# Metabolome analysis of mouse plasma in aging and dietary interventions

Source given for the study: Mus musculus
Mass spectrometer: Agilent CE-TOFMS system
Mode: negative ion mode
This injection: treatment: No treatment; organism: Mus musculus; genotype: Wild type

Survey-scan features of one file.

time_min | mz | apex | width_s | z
17.77 | 58.464 | 1.9e3 | 5 | -
17.77 | 92.449 | 1.9e3 | 3 | -
17.77 | 144.992 | 1.6e3 | 36 | -
17.78 | 119.779 | 1.1e4 | 6 | -
17.78 | 60.149 | 7.6e3 | 7 | -
17.78 | 58.906 | 4.1e3 | 5 | -
17.78 | 61.091 | 3.4e3 | 7 | -
17.78 | 61.692 | 1.7e3 | 8 | -
17.79 | 61.857 | 1.5e3 | 9 | -
17.80 | 120.985 | 2.7e3 | 7 | -
17.80 | 121.767 | 1.7e3 | 8 | -
17.81 | 155.000 | 1.9e3 | 11 | -
17.83 | 121.138 | 3.0e3 | 4 | -
17.83 | 121.357 | 2.1e3 | 5 | -
17.83 | 121.407 | 2.1e3 | 7 | -
17.83 | 61.410 | 2.0e3 | 7 | -
17.83 | 61.807 | 1.5e3 | 13 | -
17.84 | 58.652 | 4.0e3 | 4 | -
17.84 | 118.528 | 2.1e3 | 9 | -
17.84 | 118.896 | 1.7e3 | 6 | -
17.85 | 121.658 | 1.6e3 | 4 | -
17.87 | 60.438 | 4.6e3 | 7 | -
17.88 | 121.164 | 2.8e3 | 5 | -
17.90 | 92.163 | 8.0e3 | 7 | -
17.90 | 61.264 | 2.2e3 | 5 | -
17.90 | 61.816 | 1.5e3 | 5 | -
17.91 | 60.089 | 1.1e4 | 11 | -
17.92 | 60.728 | 3.3e3 | 12 | -
17.92 | 61.090 | 3.2e3 | 5 | -
17.92 | 92.493 | 1.7e3 | 5 | -
17.93 | 59.960 | 8.0e3 | 7 | -
17.93 | 60.560 | 4.1e3 | 7 | -
17.93 | 120.537 | 4.1e3 | 3 | -
17.93 | 61.615 | 1.7e3 | 7 | -
17.94 | 60.203 | 6.4e3 | 7 | -
17.94 | 58.714 | 4.3e3 | 4 | -
17.94 | 92.292 | 2.5e3 | 5 | -
17.95 | 121.439 | 2.2e3 | 10 | -
17.95 | 118.477 | 2.0e3 | 9 | -
17.97 | 121.510 | 2.0e3 | 7 | -
17.98 | 60.805 | 3.1e3 | 4 | -
17.98 | 118.959 | 1.9e3 | 11 | -
17.99 | 118.237 | 2.1e3 | 6 | -
18.00 | 60.465 | 4.4e3 | 7 | -
18.00 | 92.314 | 2.5e3 | 5 | -
18.00 | 121.805 | 1.4e3 | 5 | -
18.00 | 144.997 | 1.4e3 | 13 | -
18.01 | 58.688 | 4.2e3 | 7 | -
18.02 | 58.839 | 4.4e3 | 8 | -
18.03 | 121.144 | 3.0e3 | 8 | -
18.04 | 121.305 | 2.3e3 | 15 | -
18.07 | 61.510 | 1.9e3 | 9 | -
18.08 | 58.692 | 4.3e3 | 6 | -
18.08 | 58.893 | 4.3e3 | 8 | -
18.08 | 62.029 | 2.7e3 | 13 | -
18.09 | 61.619 | 1.8e3 | 10 | -
18.09 | 155.000 | 1.6e3 | 14 | -
18.10 | 106.022 | 1.9e3 | 42 | -
18.11 | 118.763 | 1.8e3 | 4 | -
18.11 | 137.044 | 1.5e3 | 13 | -
18.12 | 120.626 | 4.1e3 | 4 | -
18.12 | 61.173 | 2.6e3 | 7 | -
18.12 | 118.724 | 1.8e3 | 6 | -
18.14 | 59.979 | 1.2e4 | 9 | -
18.14 | 120.174 | 8.3e3 | 15 | -
18.14 | 120.384 | 5.0e3 | 5 | -
18.14 | 120.992 | 2.6e3 | 9 | -
18.16 | 75.980 | 2.0e3 | 43 | -
18.16 | 118.693 | 1.8e3 | 5 | -
18.16 | 121.690 | 1.6e3 | 7 | -
18.16 | 61.953 | 1.6e3 | 4 | -
18.17 | 121.766 | 1.6e3 | 6 | -
18.18 | 60.407 | 4.7e3 | 5 | -
18.18 | 92.192 | 3.8e3 | 13 | -
18.18 | 122.043 | 3.2e3 | 6 | -
18.18 | 92.337 | 2.4e3 | 6 | -
18.18 | 92.359 | 2.3e3 | 5 | -
18.18 | 92.437 | 1.8e3 | 6 | -
18.18 | 89.023 | 1.6e3 | 41 | -
18.18 | 91.035 | 1.5e3 | 9 | -
18.19 | 58.968 | 4.7e3 | 7 | -
18.19 | 118.401 | 2.3e3 | 4 | -
18.19 | 121.382 | 2.1e3 | 5 | -
18.19 | 92.393 | 2.0e3 | 6 | -
18.19 | 118.604 | 1.8e3 | 5 | -
18.19 | 96.974 | 1.5e3 | 38 | -
18.20 | 120.819 | 3.0e3 | 9 | -
18.22 | 118.928 | 2.0e3 | 4 | -
18.22 | 144.996 | 1.4e3 | 3 | -
18.23 | 60.837 | 3.0e3 | 8 | -
18.24 | 60.429 | 4.6e3 | 5 | -
18.24 | 155.000 | 1.5e3 | 8 | -
18.27 | 120.244 | 6.1e3 | 9 | -
18.29 | 120.850 | 2.8e3 | 3 | -
18.29 | 118.972 | 2.0e3 | 5 | -
18.29 | 118.737 | 1.8e3 | 5 | -
18.29 | 118.794 | 1.7e3 | 6 | -
18.30 | 61.287 | 2.3e3 | 10 | -
18.31 | 60.089 | 1.1e4 | 7 | -
18.31 | 120.614 | 3.7e3 | 7 | -
18.31 | 92.192 | 3.5e3 | 5 | -
18.31 | 58.576 | 3.4e3 | 5 | -
18.31 | 60.846 | 2.9e3 | 6 | -
18.31 | 118.769 | 1.8e3 | 5 | -
18.32 | 60.139 | 9.0e3 | 9 | -
18.36 | 58.968 | 4.4e3 | 9 | -
18.36 | 121.356 | 2.2e3 | 5 | -
18.36 | 118.250 | 2.1e3 | 12 | -
18.36 | 157.122 | 1.8e3 | 17 | -
18.36 | 121.715 | 1.6e3 | 4 | -
18.37 | 59.816 | 1.0e4 | 7 | -
18.37 | 59.892 | 8.7e3 | 11 | -
18.37 | 157.126 | 1.8e3 | 11 | -
18.39 | 120.787 | 3.1e3 | 4 | -
18.39 | 61.255 | 2.3e3 | 5 | -
18.39 | 61.473 | 2.0e3 | 5 | -
18.39 | 123.990 | 1.9e3 | 10 | -
18.40 | 120.333 | 5.4e3 | 5 | -
18.40 | 92.192 | 3.7e3 | 25 | -
18.41 | 121.273 | 2.3e3 | 7 | -
18.42 | 92.148 | 8.0e3 | 7 | -
18.42 | 61.091 | 3.3e3 | 53 | -
18.42 | 144.991 | 1.6e3 | 11 | -
18.43 | 92.337 | 2.4e3 | 4 | -
18.43 | 121.330 | 2.3e3 | 8 | -
18.44 | 58.848 | 4.2e3 | 6 | -
18.47 | 60.424 | 4.7e3 | 6 | -
18.49 | 121.144 | 3.0e3 | 4 | -
18.49 | 122.043 | 2.7e3 | 7 | -
18.50 | 118.325 | 2.3e3 | 5 | -
18.51 | 123.994 | 2.0e3 | 6 | -
18.52 | 61.109 | 3.4e3 | 5 | -
18.52 | 61.377 | 2.1e3 | 8 | -
18.53 | 60.089 | 1.1e4 | 5 | -
18.53 | 120.174 | 8.0e3 | 5 | -
18.53 | 120.243 | 6.8e3 | 9 | -
18.53 | 61.738 | 1.5e3 | 7 | -
18.53 | 112.989 | 1.5e3 | 32 | -
18.54 | 118.528 | 2.0e3 | 5 | -
18.56 | 120.614 | 3.6e3 | 8 | -
18.56 | 60.710 | 3.3e3 | 6 | -
18.56 | 121.138 | 2.9e3 | 7 | -
18.56 | 61.807 | 1.5e3 | 6 | -
18.57 | 60.669 | 3.4e3 | 5 | -
18.57 | 60.955 | 2.7e3 | 5 | -
18.57 | 61.638 | 1.6e3 | 3 | -
18.58 | 60.113 | 9.5e3 | 9 | -
18.58 | 61.880 | 1.6e3 | 6 | -
18.58 | 124.035 | 1.5e3 | 12 | -
18.59 | 121.934 | 1.5e3 | 4 | -
18.60 | 58.973 | 4.4e3 | 7 | -
18.60 | 121.523 | 1.9e3 | 5 | -
18.61 | 61.136 | 2.7e3 | 8 | -
18.61 | 61.555 | 1.8e3 | 5 | -
18.61 | 118.832 | 1.6e3 | 7 | -
18.62 | 59.955 | 7.8e3 | 5 | -
18.62 | 61.665 | 1.7e3 | 5 | -
18.63 | 60.375 | 4.8e3 | 5 | -
18.63 | 121.472 | 2.1e3 | 5 | -
18.66 | 59.744 | 1.2e4 | 5 | -
18.66 | 92.134 | 7.8e3 | 10 | -
18.66 | 118.959 | 1.8e3 | 4 | -
18.66 | 61.606 | 1.7e3 | 5 | -
18.67 | 61.692 | 1.6e3 | 7 | -
18.68 | 120.499 | 4.4e3 | 5 | -
18.68 | 60.860 | 3.0e3 | 7 | -
18.68 | 122.043 | 2.9e3 | 7 | -
18.68 | 120.921 | 2.9e3 | 8 | -
18.69 | 118.528 | 2.1e3 | 6 | -
18.69 | 118.617 | 1.8e3 | 6 | -
18.69 | 61.720 | 1.6e3 | 9 | -
18.69 | 696.026 | 1.4e3 | 15 | -
18.71 | 58.938 | 4.8e3 | 6 | -
18.71 | 121.144 | 2.9e3 | 5 | -
18.72 | 120.908 | 2.8e3 | 9 | -
18.72 | 137.045 | 1.4e3 | 6 | -
18.73 | 60.149 | 7.5e3 | 5 | -
18.73 | 121.548 | 1.8e3 | 4 | -
18.73 | 117.972 | 1.7e3 | 5 | -
18.75 | 120.556 | 4.2e3 | 5 | -
18.75 | 60.827 | 2.9e3 | 7 | -
18.76 | 60.089 | 1.1e4 | 9 | -
18.76 | 60.479 | 4.4e3 | 3 | -
18.76 | 58.888 | 4.3e3 | 6 | -
18.76 | 96.970 | 1.6e3 | 22 | -
18.77 | 119.931 | 7.8e3 | 6 | -
18.77 | 118.667 | 1.8e3 | 8 | -
18.77 | 155.001 | 1.7e3 | 13 | -
18.77 | 194.985 | 1.6e3 | 5 | -
18.78 | 120.934 | 2.8e3 | 5 | -
18.80 | 61.164 | 2.7e3 | 15 | -
18.80 | 121.433 | 2.0e3 | 3 | -
18.80 | 61.912 | 1.5e3 | 5 | -
18.81 | 120.174 | 8.2e3 | 11 | -
18.82 | 144.992 | 1.7e3 | 25 | -
18.83 | 118.136 | 2.1e3 | 9 | -
18.83 | 89.023 | 1.5e3 | 35 | -
18.87 | 119.989 | 6.7e3 | 3 | -
18.87 | 120.384 | 5.1e3 | 4 | -
18.87 | 58.942 | 5.0e3 | 7 | -
